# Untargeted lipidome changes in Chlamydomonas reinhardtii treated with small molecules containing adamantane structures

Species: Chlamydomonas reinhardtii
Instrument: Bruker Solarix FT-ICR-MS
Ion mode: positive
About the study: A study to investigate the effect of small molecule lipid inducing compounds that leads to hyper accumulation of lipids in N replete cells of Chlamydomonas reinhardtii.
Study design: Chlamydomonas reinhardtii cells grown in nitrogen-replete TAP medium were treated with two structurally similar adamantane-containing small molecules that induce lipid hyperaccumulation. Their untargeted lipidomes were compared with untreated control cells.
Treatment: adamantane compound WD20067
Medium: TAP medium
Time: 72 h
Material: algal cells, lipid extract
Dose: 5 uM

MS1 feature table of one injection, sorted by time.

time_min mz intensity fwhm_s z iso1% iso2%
25.10 647.421 4.6e6 7 1 42 -
25.10 1094.482 3.9e6 9 1 67 28
25.10 578.497 3.1e6 9 - - -
25.10 1310.981 2.4e6 19 - - -
25.11 790.603 4.9e6 9 - - -
25.11 650.620 4.4e6 12 1 59 -
25.11 893.511 3.9e6 10 1 83 36
25.11 1095.625 2.9e6 3 - - -
25.12 435.815 3.5e6 7 - - -
25.13 799.620 4.1e6 9 - - -
25.13 577.444 3.6e6 15 1 42 -
25.13 1211.882 3.5e6 5 - - -
25.13 748.498 3.5e6 14 - - -
25.13 816.584 3.0e6 6 - - -
25.13 647.364 3.0e6 11 1 37 -
25.14 1211.978 8.1e6 15 1 85 -
25.14 680.600 6.8e6 11 1 44 -
25.14 734.535 6.1e6 6 - - -
25.14 1181.010 3.9e6 14 1 86 41
25.14 760.530 3.6e6 4 - - -
25.14 1210.033 2.8e6 14 - - -
25.15 646.434 2.7e6 5 - - -
25.16 647.442 8.6e6 13 1 47 14
25.16 612.472 7.9e6 13 1 41 -
25.16 1206.749 7.1e6 12 1 80 36
25.16 816.620 4.6e6 7 - - -
25.16 654.586 3.8e6 12 - - -
25.16 854.628 2.6e6 6 - - -
25.16 1211.701 2.4e6 15 1 79 35
25.16 818.646 2.4e6 7 - - -
25.16 854.585 2.4e6 27 - - -
25.17 353.277 2.2e6 15 2 52 -
25.18 854.662 3.7e6 18 1 52 -
25.18 647.400 3.4e6 12 - - -
25.18 1213.983 2.9e6 16 - - -
25.18 306.258 2.8e6 13 2 43 -
25.18 680.571 2.7e6 3 - - -
25.20 612.504 7.5e6 8 1 44 -
25.20 565.555 6.1e6 15 1 46 -
25.20 798.551 5.0e6 15 1 55 -
25.20 650.560 3.6e6 13 1 49 -
25.20 565.542 2.9e6 10 - - -
25.20 858.633 2.3e6 13 - - -
25.21 798.598 6.7e6 7 1 59 21
25.21 650.597 4.9e6 13 - - -
25.21 1160.038 4.0e6 11 1 88 -
25.21 926.577 2.5e6 12 1 59 -
25.21 732.367 2.3e6 5 - - -
25.22 791.611 3.9e6 12 - - -
25.22 764.573 2.8e6 11 1 50 -
25.22 252.862 2.3e6 7 3 65 -
25.23 843.653 7.7e6 7 1 59 -
25.23 1336.655 4.3e6 11 3 383 -
25.23 1337.658 3.7e6 11 1 45 -
25.24 651.600 2.5e6 12 - - -
25.25 366.285 4.2e6 9 2 51 -
25.26 817.576 7.9e6 5 - - -
25.26 189.641 3.5e6 7 - - -
25.26 379.811 2.6e6 5 - - -
25.27 791.592 3.9e6 8 - - -
25.27 353.272 3.4e6 12 - - -
25.28 708.528 2.4e6 15 - - -
25.30 601.504 1.0e7 13 1 46 -
25.30 353.254 7.8e6 16 2 46 -
25.30 873.532 7.8e6 8 1 23 -
25.30 818.630 4.6e6 9 - - -
25.30 732.626 3.6e6 4 - - -
25.30 817.519 2.8e6 12 - - -
25.30 646.488 2.3e6 6 - - -
25.31 706.403 7.7e6 15 1 46 12
25.31 353.266 4.5e6 16 2 41 -
25.32 759.647 3.7e6 3 - - -
25.32 827.585 3.1e6 11 1 51 -
25.32 252.886 2.7e6 9 - - -
25.32 601.469 2.7e6 11 - - -
25.32 1505.972 2.4e6 18 - - -
25.32 764.534 2.3e6 15 - - -
25.33 707.527 9.5e6 8 - - -
25.33 247.501 3.7e6 13 - - -
25.33 185.628 2.9e6 15 - - -
25.33 247.495 2.5e6 16 3 44 -
25.33 185.632 2.5e6 15 - - -
25.34 247.841 2.4e6 14 - - -
25.35 1856.228 3.1e6 10 - - -
25.35 189.900 2.5e6 8 - - -
25.35 379.343 2.2e6 6 - - -
25.35 1854.719 2.0e6 8 2 202 -
25.35 151.713 2.0e6 9 - - -
25.36 742.014 7.4e6 13 1 33 -
25.36 732.638 4.2e6 3 - - -
25.36 371.292 3.7e6 13 2 34 -
25.36 421.803 3.1e6 23 2 52 -
25.36 742.124 2.6e6 11 - - -
25.36 151.714 2.3e6 6 - - -
25.36 827.537 2.2e6 17 - - -
25.36 247.529 2.2e6 15 - - -
25.37 379.244 1.1e7 6 - - -
25.37 2225.349 6.5e6 9 1 143 106
25.37 1855.709 4.7e6 9 1 52 -
25.37 247.519 3.6e6 13 - - -
25.37 741.917 3.2e6 13 1 47 -
25.37 764.483 2.4e6 25 1 73 -
25.37 408.789 2.3e6 19 - - -
25.37 1510.008 2.3e6 13 1 83 47
25.37 764.445 2.2e6 20 1 69 -
25.38 151.721 6.7e6 7 - - -
25.38 1484.331 4.8e6 9 1 59 -
25.38 189.636 3.4e6 8 - - -
25.38 151.715 3.0e6 5 - - -
25.38 743.282 2.4e6 19 - - -
25.40 816.496 7.2e6 25 1 50 17
25.40 247.506 6.4e6 15 - - -
25.40 253.187 5.4e6 25 - - -
25.40 758.783 5.4e6 12 - - -
25.40 1483.362 4.7e6 7 - - -
25.40 371.227 4.6e6 17 2 51 -
25.40 247.513 3.7e6 16 - - -
25.40 741.971 2.2e6 10 1 62 -
25.40 768.477 2.1e6 15 - - -
25.41 189.642 1.1e7 7 - - -
25.41 244.186 6.2e6 9 - - -
25.41 151.719 6.1e6 6 - - -
25.41 379.340 5.2e6 5 - - -
25.41 408.288 4.5e6 19 - - -
25.41 745.475 2.8e6 13 - - -
25.41 1484.485 2.8e6 8 - - -
25.41 758.151 2.4e6 7 - - -
25.42 1500.044 7.4e6 17 1 98 -
25.42 843.522 5.4e6 23 - - -
25.42 758.261 3.4e6 3 - - -
25.42 244.192 3.3e6 15 - - -
25.42 758.857 3.0e6 11 - - -
25.42 1506.977 2.2e6 19 - - -
25.43 252.885 9.8e6 8 - - -
25.43 873.528 4.1e6 26 - - -
25.43 742.712 2.4e6 6 - - -
25.43 421.821 2.4e6 21 2 62 -
25.43 1445.575 2.3e6 13 1 85 -
25.43 742.224 2.1e6 3 - - -
25.44 1516.096 1.1e7 15 1 87 53
25.44 952.505 3.9e6 26 - - -
25.44 189.901 3.5e6 13 - - -
25.44 742.657 3.2e6 16 - - -
25.44 408.314 2.4e6 20 - - -
25.44 1487.973 2.3e6 4 - - -
25.44 1515.655 2.2e6 15 1 100 60
25.44 1515.879 2.1e6 11 1 123 -
25.45 408.305 3.5e6 18 2 50 -
25.45 247.510 2.6e6 6 - - -
25.46 704.460 7.0e6 15 1 43 -
25.46 816.431 6.9e6 19 1 58 -
25.46 189.892 6.8e6 17 - - -
25.46 189.896 6.2e6 15 - - -
25.46 1445.779 2.6e6 11 1 82 -
25.46 151.917 2.0e6 13 - - -
25.47 189.663 1.1e7 8 - - -
25.47 253.210 9.4e6 11 - - -
25.47 151.727 5.0e6 7 - - -
25.47 704.508 4.5e6 11 - - -
25.47 845.643 4.2e6 15 - - -
25.47 780.498 3.5e6 32 1 51 -
25.47 756.539 2.3e6 29 - - -
25.48 379.819 1.1e7 9 - - -
25.48 1471.987 3.4e6 13 1 95 -
25.48 1944.903 2.8e6 8 - - -
25.48 827.581 2.7e6 8 - - -
25.48 1096.724 2.4e6 5 - - -
25.48 189.910 2.1e6 13 - - -
25.50 253.201 9.9e6 16 - - -
25.50 758.276 8.7e6 7 - - -
25.50 952.571 7.0e6 17 1 55 -
25.50 759.743 6.8e6 7 - - -
25.50 704.486 4.7e6 13 1 60 -
25.50 759.797 4.2e6 12 - - -
25.50 189.904 4.0e6 9 - - -
25.50 759.146 2.8e6 14 - - -
25.50 730.499 2.6e6 7 1 56 -
25.50 1519.098 2.5e6 12 - - -
25.50 759.091 2.1e6 13 - - -
25.51 1491.079 9.6e6 10 - - -
25.51 252.889 9.1e6 9 - - -
25.51 253.180 6.3e6 25 - - -
25.51 843.453 5.5e6 23 1 50 17
25.51 151.729 4.9e6 5 - - -
25.51 646.447 2.7e6 8 - - -
25.52 151.724 8.0e6 8 - - -
25.52 730.472 3.1e6 16 - - -
25.52 844.524 2.9e6 31 1 35 -
25.52 953.508 2.3e6 23 - - -
25.52 1489.873 2.2e6 21 1 91 -
25.52 704.361 2.0e6 16 1 52 -
25.53 189.642 1.0e7 15 - - -
25.53 1928.155 4.1e6 17 - - -
25.53 759.205 3.7e6 12 1 36 -
25.53 421.832 2.2e6 27 2 47 -
25.54 151.720 6.4e6 7 - - -
25.54 732.771 4.1e6 3 - - -
25.54 379.742 3.4e6 24 - - -
25.54 253.217 3.0e6 15 - - -
25.54 1493.066 2.8e6 19 - - -
25.55 732.209 3.5e6 5 - - -
25.56 1474.025 4.7e6 22 1 96 48
25.56 1489.659 2.5e6 22 - - -
25.57 189.636 3.6e6 7 - - -
25.57 732.861 2.2e6 7 - - -
25.58 183.138 9.2e6 7 - - -
25.58 732.722 7.1e6 9 - - -
25.58 732.255 6.9e6 9 - - -
25.58 1936.488 5.8e6 17 - - -
25.58 183.134 3.2e6 7 - - -
25.58 781.533 2.1e6 22 - - -
25.59 758.726 9.8e6 10 - - -
25.59 758.245 6.3e6 6 - - -
25.59 758.786 4.7e6 3 - - -
25.59 758.844 3.6e6 16 - - -
25.59 856.655 3.0e6 30 - - -
25.59 1944.886 2.8e6 6 - - -
25.59 1490.663 2.2e6 25 1 64 -
25.61 758.757 8.3e6 3 - - -
25.61 244.169 6.3e6 13 - - -
25.61 252.841 4.7e6 9 - - -
25.61 758.876 3.7e6 3 - - -
25.61 758.066 2.5e6 11 - - -
25.62 189.664 3.1e6 16 - - -
25.62 189.638 2.8e6 11 - - -
25.62 244.544 2.1e6 6 - - -
25.62 1599.162 2.0e6 7 1 106 -
25.63 1940.682 4.5e6 17 - - -
25.63 758.131 2.6e6 4 - - -
25.63 801.560 2.1e6 15 - - -
25.64 860.625 1.1e7 8 1 52 -
25.64 1932.312 5.2e6 17 - - -
25.64 860.508 2.9e6 15 1 55 -
25.65 733.316 9.0e6 9 - - -
25.65 860.435 2.7e6 16 1 53 -
25.65 800.521 2.2e6 25 - - -
25.66 395.306 6.4e6 5 2 34 -
25.66 860.582 6.0e6 22 1 69 -
25.66 780.531 4.1e6 21 - - -
25.66 733.770 4.1e6 7 - - -
25.66 849.648 3.1e6 15 1 48 -
25.66 733.821 2.8e6 8 - - -
25.66 733.160 2.6e6 11 - - -
25.66 893.489 2.5e6 22 - - -
25.67 244.527 9.7e6 16 - - -
25.67 733.713 6.6e6 10 - - -
25.67 819.635 4.4e6 11 - - -
25.67 885.684 4.3e6 19 1 44 -
25.67 183.399 3.8e6 16 - - -
25.67 800.562 3.4e6 19 - - -
25.67 366.737 3.3e6 17 2 29 -
25.68 183.157 9.7e6 11 - - -
25.68 817.452 6.3e6 18 1 56 16
25.68 758.777 5.2e6 7 - - -
25.68 758.264 5.0e6 4 - - -
25.68 1463.661 2.9e6 15 1 94 46
25.68 910.694 2.2e6 12 - - -
25.69 366.810 1.1e7 11 - - -
25.69 735.517 9.3e6 20 - - -
25.69 244.536 7.7e6 12 - - -
25.69 754.518 6.4e6 26 1 50 -
25.69 790.428 6.0e6 19 1 52 -
25.69 1923.963 3.0e6 11 - - -
25.69 1944.848 2.9e6 15 - - -
25.69 952.747 2.1e6 14 - - -
25.71 926.553 9.1e6 16 - - -
25.71 733.227 3.7e6 3 - - -
25.71 367.250 2.4e6 17 - - -
25.72 884.682 6.3e6 20 - - -
25.72 1932.261 5.3e6 11 - - -
25.73 792.594 3.5e6 36 - - -
25.73 718.497 3.0e6 13 1 34 -
25.73 154.872 2.4e6 11 - - -
25.74 927.555 5.5e6 17 - - -
25.74 183.392 5.1e6 15 - - -
25.74 244.855 2.5e6 17 - - -
25.74 408.825 2.2e6 19 2 72 -
25.75 818.583 1.1e7 22 1 33 -
25.75 367.277 7.0e6 19 - - -
25.75 926.491 5.9e6 23 - - -
25.75 183.389 5.4e6 17 - - -
25.75 408.815 3.4e6 26 - - -
25.75 183.132 2.8e6 21 - - -
25.76 183.139 1.1e7 11 - - -
25.76 732.316 5.7e6 10 - - -
25.76 754.484 5.2e6 21 1 53 -
25.76 819.628 4.1e6 17 - - -
25.76 732.765 2.8e6 11 - - -
25.76 154.874 2.4e6 9 - - -
25.77 367.263 7.7e6 24 - - -
25.77 884.632 4.0e6 24 1 74 -
25.77 395.298 2.4e6 22 2 52 -
25.77 733.740 2.3e6 3 - - -
25.78 252.863 4.8e6 8 - - -
25.78 244.171 3.4e6 9 - - -
25.79 818.520 4.3e6 18 - - -
25.79 927.494 3.4e6 19 - - -
25.79 706.545 3.2e6 25 - - -
25.81 732.689 6.7e6 7 - - -
25.81 244.515 4.9e6 26 - - -
25.81 646.912 2.3e6 5 - - -
25.82 862.638 6.1e6 15 1 65 20
25.82 408.798 4.4e6 21 2 56 -
25.82 379.293 4.3e6 3 - - -
25.82 395.784 2.2e6 12 - - -
25.83 817.517 7.8e6 19 - - -
25.83 790.490 5.8e6 19 1 56 -
25.83 816.629 3.5e6 5 - - -
25.83 926.412 2.9e6 26 - - -
25.83 754.541 2.8e6 9 1 46 -
25.83 858.669 2.7e6 13 - - -
25.84 742.524 3.0e6 15 - - -
25.84 887.699 2.4e6 9 - - -
25.85 366.787 6.1e6 7 - - -
25.85 952.586 2.6e6 17 1 67 -
25.86 366.780 9.5e6 7 - - -
25.86 395.282 4.5e6 16 - - -
25.86 379.309 3.3e6 7 2 51 -
25.87 820.612 3.2e6 17 - - -
25.87 884.701 2.8e6 7 - - -
25.88 820.659 2.8e6 16 1 69 28
25.88 758.371 2.4e6 10 - - -
25.88 183.152 2.4e6 4 - - -
25.89 732.375 1.1e7 4 - - -
25.89 678.641 5.3e6 9 - - -
25.89 366.801 3.4e6 6 2 28 -
25.89 718.500 2.0e6 6 - - -
25.91 244.188 6.1e6 6 - - -
25.91 593.549 2.1e6 15 - - -
25.91 821.613 2.0e6 13 - - -
25.92 862.649 1.0e7 3 1 60 20
25.92 678.670 7.4e6 12 1 48 14
25.92 593.583 5.8e6 14 1 48 12
25.92 1944.834 2.9e6 9 - - -
25.92 431.306 2.4e6 16 2 62 -
25.92 785.622 2.2e6 10 1 45 -
25.93 183.138 4.8e6 7 - - -
25.93 435.746 3.0e6 39 1 20 -
25.93 863.528 2.7e6 18 - - -
25.93 836.632 2.5e6 6 - - -
25.93 379.789 2.5e6 11 - - -
25.93 679.644 2.3e6 5 - - -
25.94 862.585 8.2e6 16 1 66 -
25.94 1936.429 6.1e6 9 - - -
25.94 366.296 5.1e6 3 - - -
25.94 1940.621 4.7e6 9 - - -
25.94 858.676 4.2e6 4 - - -
25.94 678.584 3.1e6 11 1 51 -
25.94 836.575 2.2e6 19 1 59 -
25.94 593.519 2.0e6 12 1 50 -
25.96 790.598 8.8e6 6 - - -
25.96 862.524 4.4e6 19 - - -
25.96 887.638 3.4e6 19 - - -
25.96 954.735 2.6e6 3 - - -
25.97 678.623 3.2e6 16 1 55 -
25.99 720.540 5.7e6 9 - - -
25.99 1940.581 4.8e6 9 - - -
25.99 746.511 2.8e6 37 1 43 -
25.99 859.614 2.3e6 20 - - -
25.99 790.679 2.3e6 8 - - -
26.02 886.718 7.9e6 17 1 63 -
26.02 1932.212 5.2e6 9 - - -
26.02 954.710 2.3e6 3 - - -
26.02 860.701 2.3e6 3 - - -
26.02 823.624 2.0e6 15 1 48 -
26.03 886.634 5.8e6 18 - - -
26.03 954.776 4.6e6 17 1 61 -
26.03 927.653 2.4e6 19 - - -
26.03 836.622 2.0e6 13 - - -
26.04 887.677 4.0e6 9 - - -
26.04 863.643 3.9e6 7 - - -
26.04 812.603 3.4e6 7 - - -
26.04 851.684 2.5e6 16 1 53 -
26.04 812.557 2.3e6 9 - - -
26.05 886.572 4.4e6 19 1 60 -
26.05 721.564 4.0e6 21 - - -
26.05 858.613 3.6e6 27 - - -
26.06 732.404 6.1e6 8 1 50 -
26.06 858.552 3.7e6 15 1 62 -
26.06 954.678 2.8e6 18 1 78 -
26.06 891.670 2.3e6 10 - - -
26.07 858.691 5.8e6 13 - - -
26.07 928.761 3.5e6 25 - - -
26.07 926.746 3.5e6 15 1 85 -
26.07 926.652 3.0e6 15 - - -
26.07 790.543 2.7e6 6 - - -
26.07 954.605 2.6e6 15 1 76 -
26.07 360.261 2.3e6 23 - - -
26.07 851.656 2.1e6 7 - - -
26.07 818.575 2.0e6 11 - - -
26.08 720.561 8.2e6 19 - - -
26.08 720.461 5.1e6 21 - - -
26.08 747.557 2.6e6 19 - - -
26.08 928.668 2.6e6 27 - - -
26.08 742.475 2.2e6 8 - - -
26.09 858.661 5.6e6 4 - - -
26.09 873.527 2.0e6 5 - - -
26.12 881.670 2.6e6 7 - - -
26.12 746.468 2.6e6 25 1 47 -
26.12 721.463 2.1e6 22 - - -
